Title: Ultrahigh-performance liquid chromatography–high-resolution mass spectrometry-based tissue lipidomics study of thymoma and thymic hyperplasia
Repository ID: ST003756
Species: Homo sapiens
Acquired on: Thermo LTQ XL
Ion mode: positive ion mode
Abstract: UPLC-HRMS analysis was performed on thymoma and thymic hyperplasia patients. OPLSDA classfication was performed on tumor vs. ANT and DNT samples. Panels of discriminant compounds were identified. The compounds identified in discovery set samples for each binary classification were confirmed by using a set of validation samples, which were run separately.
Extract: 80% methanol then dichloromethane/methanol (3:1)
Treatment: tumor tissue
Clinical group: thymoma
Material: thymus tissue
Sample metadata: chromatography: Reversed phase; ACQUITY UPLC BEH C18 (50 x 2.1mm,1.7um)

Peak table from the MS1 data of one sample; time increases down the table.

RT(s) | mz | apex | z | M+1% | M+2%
120 | 934.640 | 2.9e4 | 1 | 58 | 19
121 | 308.044 | 1.0e5 | 1 | 6 | 40
121 | 517.170 | 1.7e4 | 1 | 29 | 62
122 | 431.179 | 5.6e4 | 1 | 14 | -
123 | 144.982 | 1.4e4 | - | - | -
124 | 172.116 | 1.6e4 | - | - | -
124 | 475.098 | 1.3e4 | 1 | 27 | -
129 | 436.414 | 1.4e4 | 1 | 31 | -
134 | 340.358 | 3.2e4 | 1 | 15 | -
136 | 510.451 | 2.1e4 | 1 | 22 | -
137 | 484.436 | 3.5e4 | 1 | 26 | -
147 | 174.160 | 9.1e4 | - | - | -
150 | 464.373 | 3.2e4 | 1 | 17 | -
150 | 352.357 | 1.6e4 | 1 | 23 | -
151 | 125.986 | 4.5e4 | - | - | -
153 | 170.066 | 4.7e4 | - | - | -
154 | 419.316 | 5.2e4 | 1 | 14 | -
155 | 372.293 | 6.3e4 | 1 | 12 | -
155 | 422.303 | 2.5e4 | - | - | -
155 | 366.323 | 1.0e4 | 1 | 22 | -
156 | 312.327 | 5.7e4 | - | - | -
156 | 340.321 | 2.5e4 | 1 | 15 | -
157 | 355.369 | 9.5e4 | 1 | 14 | -
157 | 189.103 | 6.8e4 | 1 | 7 | -
157 | 122.096 | 2.2e4 | - | - | -
157 | 360.324 | 2.1e4 | 1 | 18 | -
157 | 475.357 | 1.9e4 | - | - | -
158 | 647.644 | 1.2e4 | 1 | 38 | -
158 | 384.356 | 1.1e4 | - | - | -
159 | 422.294 | 1.0e4 | - | - | -
160 | 186.044 | 1.1e5 | - | - | -
160 | 340.348 | 1.1e4 | - | - | -
162 | 398.345 | 1.4e4 | - | - | -
165 | 187.126 | 1.4e4 | - | - | -
167 | 484.472 | 6.5e4 | 1 | 19 | 3
168 | 125.986 | 4.8e4 | - | - | -
171 | 642.437 | 6.0e4 | 1 | 30 | 7
173 | 378.373 | 3.5e4 | 1 | 17 | -
174 | 383.400 | 1.4e4 | - | - | -
175 | 670.468 | 4.9e4 | 1 | 40 | 4
175 | 142.026 | 3.3e4 | - | - | -
176 | 354.373 | 2.6e4 | 1 | 15 | -
180 | 340.358 | 6.4e4 | 1 | 11 | -
180 | 493.349 | 1.5e4 | 1 | 25 | -
187 | 328.304 | 3.9e4 | - | - | -
187 | 509.323 | 1.1e4 | - | - | -
188 | 111.091 | 6.1e4 | 1 | 3 | -
188 | 113.107 | 5.0e4 | - | - | -
188 | 115.123 | 4.2e4 | - | - | -
191 | 121.122 | 9.1e4 | - | - | -
191 | 103.123 | 3.5e4 | - | - | -
197 | 114.091 | 1.1e4 | - | - | -
201 | 238.144 | 1.9e4 | - | - | -
203 | 139.123 | 1.5e4 | - | - | -
203 | 182.165 | 1.4e4 | - | - | -
204 | 171.149 | 6.8e4 | - | - | -
204 | 125.107 | 2.8e4 | - | - | -
208 | 836.543 | 3.0e4 | - | - | -
211 | 592.469 | 1.0e4 | 1 | 34 | -
214 | 184.170 | 1.7e4 | - | - | -
214 | 157.134 | 1.3e4 | - | - | -
215 | 138.055 | 4.6e4 | - | - | -
218 | 121.122 | 9.0e4 | - | - | -
218 | 670.468 | 4.4e4 | 1 | 35 | -
219 | 698.500 | 6.4e4 | 1 | 32 | 6
219 | 368.389 | 1.6e4 | - | - | -
221 | 250.956 | 4.8e4 | - | - | -
221 | 304.300 | 3.1e4 | - | - | -
223 | 121.122 | 9.1e4 | - | - | -
225 | 171.149 | 6.9e4 | - | - | -
225 | 442.354 | 4.2e4 | 1 | 17 | -
225 | 380.389 | 1.9e4 | 1 | 19 | -
230 | 448.390 | 1.7e4 | - | - | -
232 | 429.375 | 2.0e4 | 1 | 25 | -
233 | 886.559 | 2.0e4 | 1 | 65 | -
234 | 812.545 | 7.9e4 | 1 | 37 | 7
234 | 556.530 | 3.3e4 | 1 | 28 | -
234 | 429.392 | 1.1e4 | - | - | -
235 | 367.336 | 4.7e4 | 1 | 18 | -
236 | 132.102 | 1.1e5 | - | - | -
237 | 436.342 | 4.1e4 | - | - | -
237 | 429.396 | 1.2e4 | - | - | -
238 | 121.122 | 1.1e5 | - | - | -
241 | 392.388 | 1.4e4 | - | - | -
241 | 752.521 | 1.3e4 | - | - | -
243 | 418.405 | 4.9e4 | - | - | -
244 | 384.336 | 1.3e4 | - | - | -
245 | 924.559 | 2.0e4 | 1 | 60 | 17
246 | 132.102 | 1.1e5 | - | - | -
246 | 174.160 | 9.4e4 | - | - | -
246 | 828.553 | 3.0e4 | 1 | 37 | 12
247 | 384.356 | 1.3e4 | - | - | -
248 | 382.405 | 7.7e4 | 1 | 12 | -
248 | 368.353 | 4.7e4 | 1 | 16 | -
249 | 862.559 | 2.7e4 | 1 | 49 | 14
251 | 438.503 | 3.7e4 | 1 | 22 | -
251 | 358.368 | 3.2e4 | - | - | -
252 | 719.568 | 1.1e4 | 1 | 42 | -
255 | 429.394 | 1.4e4 | - | - | -
255 | 878.568 | 1.2e4 | 1 | 49 | -
259 | 538.519 | 1.0e5 | 1 | 22 | -
259 | 462.147 | 8.3e4 | 1 | 18 | 12
259 | 427.389 | 1.7e4 | - | - | -
259 | 702.506 | 1.5e4 | 1 | 44 | -
261 | 457.436 | 3.5e4 | - | - | -
262 | 712.526 | 1.3e4 | - | - | -
263 | 116.143 | 3.8e4 | - | - | -
264 | 670.468 | 5.2e4 | 1 | 34 | -
264 | 698.499 | 4.5e4 | 1 | 34 | -
264 | 900.559 | 3.3e4 | 1 | 42 | 16
266 | 384.336 | 1.5e4 | - | - | -
266 | 429.419 | 1.5e4 | 1 | 23 | -
267 | 406.404 | 2.3e4 | 1 | 26 | -
267 | 394.404 | 1.5e4 | - | - | -
267 | 429.396 | 1.4e4 | - | - | -
270 | 537.355 | 3.2e4 | 1 | 21 | -
273 | 778.540 | 1.1e5 | 1 | 34 | -
273 | 521.381 | 3.8e4 | - | - | -
273 | 870.599 | 2.2e4 | 1 | 48 | 19
277 | 888.573 | 1.5e4 | 1 | 53 | -
277 | 880.584 | 1.4e4 | - | - | -
278 | 198.264 | 1.1e4 | - | - | -
280 | 864.574 | 2.5e4 | 1 | 49 | 12
281 | 675.571 | 1.3e4 | 1 | 26 | -
281 | 214.090 | 1.1e4 | - | - | -
287 | 396.420 | 7.6e4 | 1 | 16 | -
290 | 840.574 | 3.3e4 | - | - | -
290 | 812.523 | 1.7e4 | 1 | 59 | -
290 | 384.358 | 1.7e4 | - | - | -
290 | 798.564 | 1.3e4 | 1 | 51 | -
290 | 443.395 | 1.1e4 | - | - | -
293 | 762.507 | 2.0e4 | 1 | 52 | 13
293 | 764.543 | 1.8e4 | - | - | -
295 | 386.354 | 3.5e4 | - | - | -
295 | 103.111 | 3.0e4 | - | - | -
295 | 830.533 | 1.6e4 | - | - | -
295 | 384.337 | 1.5e4 | - | - | -
295 | 831.614 | 1.1e4 | - | - | -
297 | 594.485 | 1.7e4 | 1 | 36 | -
297 | 757.547 | 1.1e4 | - | - | -
298 | 767.687 | 2.9e4 | - | - | -
298 | 420.420 | 1.3e4 | 1 | 31 | -
299 | 830.617 | 1.6e4 | - | - | -
300 | 675.675 | 2.1e4 | 1 | 42 | -
300 | 726.530 | 1.6e4 | 1 | 45 | -
301 | 698.500 | 4.2e4 | 1 | 33 | -
301 | 1170.749 | 2.3e4 | 1 | 76 | 24
301 | 384.359 | 2.0e4 | - | - | -
301 | 926.574 | 2.0e4 | 1 | 57 | -
303 | 833.578 | 4.2e4 | 1 | 15 | -
303 | 780.520 | 2.3e4 | - | - | -
303 | 182.165 | 1.1e4 | - | - | -
303 | 774.565 | 2.6e4 | - | - | -
303 | 781.536 | 2.0e4 | - | - | -
303 | 800.580 | 1.4e4 | 1 | 52 | -
303 | 738.543 | 1.2e4 | - | - | -
304 | 840.590 | 4.8e4 | 1 | 48 | -
304 | 742.538 | 2.2e4 | 1 | 50 | -
304 | 412.378 | 1.6e4 | - | - | -
304 | 727.575 | 1.5e4 | - | - | -
304 | 672.541 | 1.5e4 | 1 | 43 | -
304 | 379.355 | 1.5e4 | - | - | -
304 | 195.141 | 1.2e4 | - | - | -
305 | 880.584 | 2.9e4 | 1 | 54 | -
305 | 382.332 | 2.1e4 | - | - | -
305 | 734.569 | 1.7e4 | 1 | 43 | -
305 | 356.352 | 1.3e4 | - | - | -
305 | 826.594 | 1.1e4 | - | - | -
306 | 780.528 | 4.0e4 | - | - | -
306 | 694.523 | 2.5e4 | 1 | 43 | -
307 | 858.591 | 7.6e4 | 1 | 18 | -
307 | 730.569 | 2.5e4 | 1 | 42 | -
307 | 384.359 | 1.9e4 | - | - | -
307 | 780.625 | 1.8e4 | - | - | -
307 | 795.515 | 1.7e4 | - | - | -
307 | 808.518 | 1.4e4 | 1 | 68 | -
307 | 336.326 | 1.2e4 | - | - | -
307 | 287.074 | 1.1e4 | - | - | -
308 | 148.060 | 1.6e4 | - | - | -
308 | 267.983 | 1.6e4 | - | - | -
308 | 265.009 | 1.4e4 | - | - | -
308 | 274.019 | 1.3e4 | - | - | -
308 | 775.569 | 1.3e4 | - | - | -
308 | 1175.703 | 1.1e4 | 1 | 47 | -
309 | 105.042 | 8.4e4 | - | - | -
309 | 792.554 | 5.9e4 | 1 | 58 | 18
309 | 677.560 | 5.2e4 | 1 | 40 | -
309 | 434.324 | 2.2e4 | - | - | -
309 | 834.527 | 2.1e4 | - | - | -
309 | 890.590 | 1.8e4 | - | - | -
309 | 355.369 | 1.7e4 | - | - | -
309 | 231.971 | 1.5e4 | - | - | -
309 | 259.966 | 1.3e4 | - | - | -
309 | 1179.814 | 1.3e4 | 2 | 74 | -
309 | 489.751 | 1.1e4 | - | - | -
310 | 360.324 | 2.8e4 | 1 | 27 | -
310 | 806.413 | 2.2e4 | 1 | 47 | -
310 | 835.531 | 1.9e4 | - | - | -
310 | 712.490 | 1.5e4 | - | - | -
310 | 730.507 | 1.5e4 | - | - | -
